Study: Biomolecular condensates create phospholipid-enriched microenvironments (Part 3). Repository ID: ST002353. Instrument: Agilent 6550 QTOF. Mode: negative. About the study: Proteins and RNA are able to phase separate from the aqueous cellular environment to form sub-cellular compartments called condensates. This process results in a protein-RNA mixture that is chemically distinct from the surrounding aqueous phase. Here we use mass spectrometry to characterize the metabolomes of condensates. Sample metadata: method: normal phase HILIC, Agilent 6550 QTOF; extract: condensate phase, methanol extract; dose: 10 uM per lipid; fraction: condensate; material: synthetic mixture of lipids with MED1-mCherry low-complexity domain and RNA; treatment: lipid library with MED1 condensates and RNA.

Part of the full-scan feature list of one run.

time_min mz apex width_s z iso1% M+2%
1.55 155.003 2.1e4 13 - - -
1.55 327.995 2.0e4 8 - - -
1.55 391.011 2.0e4 15 - - -
1.55 137.024 1.8e4 13 - - -
1.55 326.993 1.8e4 18 - - -
1.55 408.160 1.8e4 6 - - -
1.55 442.175 1.6e4 11 - - -
1.55 492.190 1.5e4 4 - - -
1.55 363.014 1.5e4 25 - - -
1.55 434.163 1.5e4 11 - - -
1.55 292.985 1.4e4 7 - - -
1.55 349.013 1.4e4 15 - - -
1.55 355.009 1.3e4 14 - - -
1.55 369.008 1.2e4 10 - - -
1.55 487.018 1.2e4 18 - - -
1.55 484.006 1.2e4 7 - - -
1.55 354.010 1.2e4 6 - - -
1.55 350.015 1.0e4 8 - - -
1.56 194.992 2.4e4 12 - - -
1.56 372.304 2.1e4 6 - - -
1.56 474.183 2.0e4 7 - - -
1.56 402.166 1.9e4 11 - - -
1.56 406.138 1.9e4 6 - - -
1.56 359.002 1.8e4 14 - - -
1.56 309.001 1.7e4 13 - - -
1.56 428.191 1.6e4 7 - - -
1.56 428.155 1.5e4 7 - - -
1.56 251.000 1.4e4 11 - - -
1.56 162.020 1.4e4 9 - - -
1.56 400.157 1.3e4 11 - - -
1.56 159.066 1.3e4 4 - - -
1.56 393.013 1.2e4 19 - - -
1.56 475.191 1.1e4 5 - - -
1.58 350.110 3.8e4 6 - - -
1.58 115.004 3.4e4 11 - - -
1.58 496.164 1.9e4 5 - - -
1.58 420.147 1.8e4 15 - - -
1.58 239.128 1.6e4 11 - - -
1.58 129.020 1.6e4 8 - - -
1.58 399.155 1.5e4 4 - - -
1.58 376.125 1.4e4 4 - - -
1.58 197.048 1.3e4 20 - - -
1.59 155.866 3.1e4 9 - - -
1.59 452.009 3.1e4 5 1 41 -
1.59 182.014 2.8e4 15 - - -
1.59 448.060 2.8e4 9 - - -
1.59 154.064 2.7e4 9 - - -
1.59 103.999 2.6e4 12 - - -
1.59 155.071 2.5e4 9 - - -
1.59 283.115 2.4e4 13 - - -
1.59 392.156 2.3e4 6 - - -
1.59 199.061 2.2e4 12 - - -
1.59 361.020 2.1e4 5 - - -
1.59 408.154 1.9e4 5 - - -
1.59 183.033 1.8e4 9 - - -
1.59 483.187 1.8e4 9 - - -
1.59 157.087 1.8e4 6 - - -
1.59 257.139 1.7e4 19 - - -
1.59 459.194 1.7e4 11 - - -
1.59 371.176 1.6e4 13 - - -
1.59 237.041 1.4e4 12 - - -
1.59 513.034 1.2e4 7 - - -
1.61 183.066 4.4e4 7 - - -
1.61 153.869 4.1e4 8 - - -
1.61 501.141 4.0e4 9 - - -
1.61 777.372 2.9e4 14 1 46 -
1.61 514.069 2.3e4 8 - - -
1.61 72.993 2.1e4 7 - - -
1.61 100.004 2.0e4 8 - - -
1.61 60.009 1.6e4 8 - - -
1.61 201.038 1.6e4 7 - - -
1.61 213.042 1.4e4 9 - - -
1.61 229.034 1.3e4 7 - - -
1.63 213.076 3.7e4 32 - - -
1.63 276.957 3.5e4 30 - - -
1.63 241.072 3.4e4 9 - - -
1.63 271.082 3.3e4 40 - - -
1.63 315.144 2.9e4 42 - - -
1.63 407.228 2.7e4 4 - - -
1.63 368.920 2.6e4 4 - - -
1.63 323.111 2.6e4 8 - - -
1.63 384.950 2.6e4 6 - - -
1.63 323.148 2.5e4 6 - - -
1.63 233.080 2.3e4 6 - - -
1.63 408.027 2.2e4 6 - - -
1.63 277.107 2.2e4 6 - - -
1.63 429.175 2.0e4 8 - - -
1.63 336.004 1.6e4 4 - - -
1.63 227.056 1.6e4 8 - - -
1.63 225.077 1.5e4 8 - - -
1.63 243.049 1.4e4 6 - - -
1.63 127.040 1.3e4 4 - - -
1.65 243.087 5.4e4 37 - - -
1.65 421.149 5.0e4 22 1 38 -
1.65 323.087 4.2e4 6 - - -
1.65 303.108 4.0e4 7 - - -
1.65 381.011 3.9e4 6 - - -
1.65 359.134 3.7e4 10 - - -
1.65 422.003 3.4e4 5 - - -
1.65 311.108 3.4e4 5 - - -
1.65 329.123 3.3e4 10 - - -
1.65 285.097 3.3e4 17 - - -
1.65 385.148 3.1e4 8 - - -
1.65 301.128 3.1e4 42 - - -
1.65 215.057 3.0e4 8 - - -
1.65 313.128 3.0e4 45 - - -
1.65 327.108 2.9e4 15 - - -
1.65 301.090 2.9e4 7 - - -
1.65 191.034 2.9e4 5 - - -
1.65 283.081 2.8e4 15 - - -
1.65 441.178 2.7e4 4 - - -
1.65 423.156 2.7e4 5 - - -
1.65 267.053 2.7e4 9 - - -
1.65 341.123 2.6e4 6 - - -
1.65 383.152 2.6e4 8 - - -
1.65 287.077 2.5e4 9 - - -
1.65 267.086 2.5e4 8 - - -
1.65 325.129 2.4e4 5 - - -
1.65 361.155 2.4e4 7 - - -
1.65 264.980 2.3e4 4 - - -
1.65 383.010 2.3e4 7 - - -
1.65 259.116 2.3e4 6 - - -
1.65 281.103 2.1e4 9 - - -
1.65 285.133 2.1e4 13 - - -
1.65 369.188 2.0e4 10 - - -
1.65 430.168 2.0e4 12 - - -
1.65 370.930 1.9e4 4 - - -
1.65 192.031 1.9e4 5 - - -
1.65 443.191 1.9e4 5 - - -
1.65 351.179 1.9e4 5 - - -
1.65 307.117 1.8e4 5 - - -
1.65 432.175 1.8e4 4 - - -
1.65 418.170 1.8e4 5 - - -
1.65 343.171 1.7e4 7 - - -
1.65 425.169 1.7e4 7 - - -
1.65 353.196 1.6e4 16 - - -
1.65 287.148 1.6e4 5 - - -
1.65 364.128 1.6e4 5 - - -
1.65 589.242 1.5e4 6 - - -
1.65 357.188 1.4e4 5 - - -
1.65 277.073 1.4e4 9 - - -
1.65 251.058 1.3e4 5 - - -
1.66 170.944 5.2e4 19 - - -
1.66 315.107 4.4e4 38 - - -
1.66 145.029 3.9e4 16 - - -
1.66 401.165 3.6e4 17 - - -
1.66 336.948 3.6e4 4 - - -
1.66 365.143 3.5e4 15 - - -
1.66 355.175 3.4e4 34 - - -
1.66 381.143 3.4e4 6 - - -
1.66 135.045 3.3e4 6 - - -
1.66 331.139 3.2e4 4 - - -
1.66 71.014 3.1e4 8 - - -
1.66 366.999 3.1e4 6 - - -
1.66 353.128 2.9e4 15 - - -
1.66 399.159 2.9e4 49 - - -
1.66 373.148 2.8e4 39 - - -
1.66 383.160 2.8e4 24 - - -
1.66 416.175 2.7e4 13 - - -
1.66 367.150 2.7e4 5 - - -
1.66 355.138 2.7e4 8 - - -
1.66 403.166 2.7e4 14 - - -
1.66 353.158 2.6e4 10 - - -
1.66 329.157 2.6e4 8 - - -
1.66 381.191 2.6e4 8 - - -
1.66 179.035 2.5e4 23 - - -
1.66 359.166 2.4e4 8 - - -
1.66 367.985 2.4e4 7 - - -
1.66 415.160 2.3e4 6 - - -
1.66 235.062 2.2e4 7 - - -
1.66 363.158 2.2e4 6 - - -
1.66 409.163 2.1e4 4 - - -
1.66 221.046 2.1e4 8 - - -
1.66 253.144 2.0e4 11 - - -
1.66 373.185 1.9e4 5 - - -
1.66 341.998 1.8e4 4 - - -
1.66 337.164 1.8e4 9 - - -
1.66 231.050 1.8e4 10 - - -
1.66 295.118 1.8e4 9 - - -
1.66 329.233 1.7e4 4 - - -
1.66 132.900 1.5e4 10 - - -
1.68 412.162 3.8e4 6 - - -
1.68 343.135 3.5e4 43 - - -
1.68 417.165 3.1e4 46 - - -
1.68 409.007 2.7e4 17 - - -
1.68 387.161 2.7e4 8 - - -
1.68 387.193 2.3e4 5 - - -
1.68 414.168 2.1e4 12 - - -
1.68 407.013 2.0e4 15 - - -
1.68 419.167 1.9e4 4 - - -
1.68 200.956 1.9e4 7 - - -
1.68 275.112 1.7e4 5 - - -
1.68 275.079 1.7e4 6 - - -
1.68 299.149 1.7e4 6 - - -
1.68 417.206 1.6e4 4 - - -
1.68 395.012 1.3e4 6 - - -
1.68 225.043 1.2e4 12 - - -
1.70 276.038 5.4e4 5 - - -
1.70 413.160 4.4e4 5 - - -
1.70 285.999 2.8e4 10 - - -
1.71 733.501 5.1e4 7 - - -
1.71 1011.577 4.5e4 4 - - -
1.71 306.993 3.8e4 15 - - -
1.73 170.057 4.3e4 16 - - -
1.73 289.256 3.1e4 6 - - -
1.73 942.494 2.9e4 5 - - -
1.73 255.017 2.3e4 21 - - -
1.74 387.171 3.7e4 22 - - -
1.74 235.953 3.1e4 25 - - -
1.74 242.998 2.5e4 29 - - -
1.74 333.218 2.4e4 14 - - -
1.74 349.207 2.4e4 9 - - -
1.76 301.085 2.2e4 8 - - -
1.78 283.072 2.3e4 5 - - -
1.79 381.170 2.2e4 13 - - -
1.81 290.100 4.2e4 51 - - -
1.81 300.020 2.7e4 52 - - -
1.81 208.029 2.5e4 16 - - -
1.81 331.133 2.3e4 5 - - -
1.81 561.488 2.1e4 14 - - -
1.81 295.086 2.1e4 6 - - -
1.83 215.022 4.5e4 29 - - -
1.83 198.957 2.7e4 8 - - -
1.84 258.921 4.3e4 9 - - -
1.84 319.109 3.4e4 12 - - -
1.84 332.917 3.2e4 8 - - -
1.84 314.906 3.2e4 6 - - -
1.84 365.201 2.4e4 19 - - -
1.86 286.912 3.2e4 5 - - -
1.86 261.096 2.9e4 12 - - -
1.86 329.125 2.7e4 7 - - -
1.86 261.070 2.7e4 11 - - -
1.86 810.524 2.5e4 9 - - -
1.86 301.075 2.4e4 21 - - -
1.86 257.055 2.0e4 6 - - -
1.86 297.082 1.9e4 4 - - -
1.88 198.993 3.1e4 21 - - -
1.88 351.222 2.3e4 44 - - -
1.88 230.965 2.0e4 6 - - -
1.89 122.976 3.9e4 33 - - -
1.89 369.060 3.0e4 5 - - -
1.89 325.123 2.4e4 29 - - -
1.89 1039.606 1.9e4 7 - - -
1.91 351.048 3.8e4 21 - - -
1.91 287.113 3.7e4 41 - - -
1.91 259.019 3.0e4 30 - - -
1.91 231.051 2.6e4 20 - - -
1.91 148.042 2.2e4 32 - - -
1.93 189.040 5.0e4 34 - - -
1.93 271.118 3.3e4 46 - - -
1.93 264.980 2.7e4 13 - - -
1.93 493.077 2.6e4 8 - - -
1.93 216.984 2.5e4 14 - - -
1.93 527.037 2.4e4 7 - - -
1.93 221.014 2.3e4 9 - - -
1.93 175.025 2.1e4 7 - - -
1.93 161.023 2.1e4 8 - - -
1.93 269.139 2.1e4 20 - - -
1.93 219.062 2.0e4 7 - - -
1.93 248.022 1.8e4 11 - - -
1.93 407.014 1.8e4 5 - - -
1.93 299.149 1.7e4 11 - - -
1.94 253.145 4.4e4 11 - - -
1.94 215.064 4.3e4 53 - - -
1.94 289.125 4.2e4 30 - - -
1.94 132.954 4.0e4 13 - - -
1.94 185.046 3.8e4 19 - - -
1.94 273.132 3.6e4 39 - - -
1.94 340.045 3.2e4 33 - - -
1.94 197.015 3.1e4 13 - - -
1.94 269.063 3.0e4 21 - - -
1.94 347.148 2.7e4 38 - - -
1.94 319.104 2.6e4 5 - - -
1.94 267.018 2.5e4 18 - - -
1.94 299.113 2.4e4 55 - - -
1.94 153.869 2.4e4 6 - - -
1.94 201.040 2.4e4 29 - - -
1.94 393.005 2.2e4 12 - - -
1.94 241.143 2.2e4 8 - - -
1.94 161.046 2.1e4 6 - - -
1.94 72.993 2.0e4 5 - - -
1.94 139.008 2.0e4 8 - - -
1.94 155.000 2.0e4 4 - - -
1.94 132.901 1.9e4 20 - - -
1.94 255.123 1.9e4 19 - - -
1.94 220.952 1.6e4 5 - - -
1.96 191.032 5.2e4 7 - - -
1.96 345.149 5.1e4 60 - - -
1.96 135.895 4.6e4 59 - - -
1.96 182.997 4.6e4 19 - - -
1.96 229.072 4.4e4 25 - - -
1.96 259.118 3.7e4 38 - - -
1.96 168.965 3.7e4 12 - - -
1.96 329.148 3.6e4 13 - - -
1.96 199.061 3.4e4 24 - - -
1.96 275.113 3.2e4 31 - - -
1.96 327.138 3.1e4 29 - - -
1.96 68.996 2.8e4 30 - - -
1.96 283.080 2.8e4 11 - - -
1.96 267.055 2.7e4 23 - - -
1.96 278.975 2.7e4 26 - - -
1.96 267.083 2.7e4 17 - - -
1.96 298.035 2.7e4 7 - - -
1.96 269.101 2.6e4 44 - - -
1.96 341.159 2.4e4 31 - - -
1.96 203.093 2.3e4 8 - - -
1.96 159.066 2.2e4 17 - - -
1.96 285.133 2.2e4 19 - - -
1.96 283.117 2.2e4 18 - - -
1.96 418.065 2.1e4 13 - - -
1.96 265.147 2.0e4 4 - - -
1.96 285.207 1.9e4 41 - - -
1.96 323.104 1.7e4 7 - - -
1.96 327.216 1.6e4 8 - - -
1.96 356.037 1.6e4 4 - - -
1.98 282.041 5.1e4 23 - - -
1.98 229.108 4.9e4 22 - - -
1.98 261.089 4.1e4 15 - - -
1.98 233.078 3.9e4 55 - - -
1.98 263.091 3.1e4 43 - - -
1.98 303.101 2.9e4 6 - - -
1.98 239.128 2.8e4 21 - - -
1.98 371.149 2.4e4 12 - - -
1.98 257.138 2.4e4 25 - - -
1.98 295.117 2.3e4 23 - - -
1.98 281.102 2.2e4 19 - - -
1.98 219.089 2.2e4 9 - - -
1.98 309.131 2.0e4 21 - - -
1.98 162.020 2.0e4 9 - - -
1.98 300.050 1.9e4 24 - - -
1.98 395.023 1.9e4 10 - - -
1.98 225.009 1.8e4 13 - - -
1.98 194.994 1.7e4 24 - - -
1.98 323.149 1.6e4 16 - - -
1.98 340.005 1.6e4 24 - - -
1.99 243.124 4.7e4 31 - - -
1.99 184.020 4.5e4 15 - - -
1.99 313.238 2.7e4 49 - - -
1.99 331.145 2.6e4 10 - - -
1.99 250.961 2.5e4 11 - - -
1.99 298.061 2.3e4 12 - - -
1.99 299.068 2.3e4 23 - - -
1.99 391.013 2.1e4 21 - - -
1.99 363.166 2.0e4 21 - - -
1.99 287.148 2.0e4 17 - - -
1.99 254.039 1.7e4 7 - - -
2.01 307.096 3.7e4 40 - - -
2.01 353.184 3.6e4 10 - - -
2.01 252.017 3.3e4 40 - - -
2.01 96.960 3.2e4 18 - - -
2.01 381.182 2.8e4 29 - - -
2.01 279.090 2.8e4 22 - - -
2.01 358.055 2.7e4 11 - - -
2.01 295.080 2.5e4 29 - - -
2.01 144.992 2.4e4 30 - - -
2.01 303.143 1.9e4 17 - - -
2.01 325.043 1.9e4 27 - - -
2.03 290.012 3.9e4 22 - - -
2.03 239.052 3.4e4 29 - - -
2.03 319.108 2.8e4 23 - - -
2.03 383.166 2.4e4 25 - - -
2.03 271.154 2.3e4 21 - - -
2.03 415.154 2.2e4 38 - - -
2.03 359.133 2.2e4 36 - - -
2.03 361.153 2.2e4 27 - - -
2.03 301.068 2.1e4 16 - - -
2.03 359.165 2.1e4 35 - - -
2.03 346.157 2.1e4 49 - - -
2.03 395.173 2.0e4 25 - - -
2.03 349.147 1.8e4 13 - - -
2.03 333.131 1.8e4 8 - - -
2.03 351.179 1.6e4 15 - - -
2.03 323.190 1.6e4 17 - - -
2.03 372.029 1.6e4 7 - - -
2.03 424.028 1.6e4 10 - - -
2.04 342.012 5.0e4 38 1 35 -
2.04 431.219 4.3e4 55 - - -
2.04 231.018 3.8e4 32 - - -
2.04 427.015 2.4e4 21 - - -
2.04 194.906 1.7e4 5 - - -
2.04 346.007 1.6e4 23 - - -
2.06 211.932 3.4e4 22 - - -
2.06 401.171 3.2e4 38 - - -
2.06 212.930 2.6e4 26 - - -
2.06 327.254 2.0e4 40 - - -
2.06 331.249 2.0e4 20 - - -
2.06 157.993 2.0e4 20 - - -
2.06 379.169 1.9e4 27 - - -
2.06 367.213 1.9e4 12 - - -
2.06 395.030 1.8e4 8 - - -
2.06 297.055 1.8e4 6 - - -
2.06 317.089 1.6e4 11 - - -
2.06 287.076 1.6e4 9 - - -
2.08 286.912 4.3e4 18 - - -
2.08 172.958 4.2e4 29 - - -
2.08 336.899 3.7e4 19 - - -
2.08 358.051 2.6e4 34 - - -
2.08 288.909 2.3e4 16 - - -
2.08 307.155 1.9e4 32 - - -
2.08 281.063 1.8e4 7 - - -
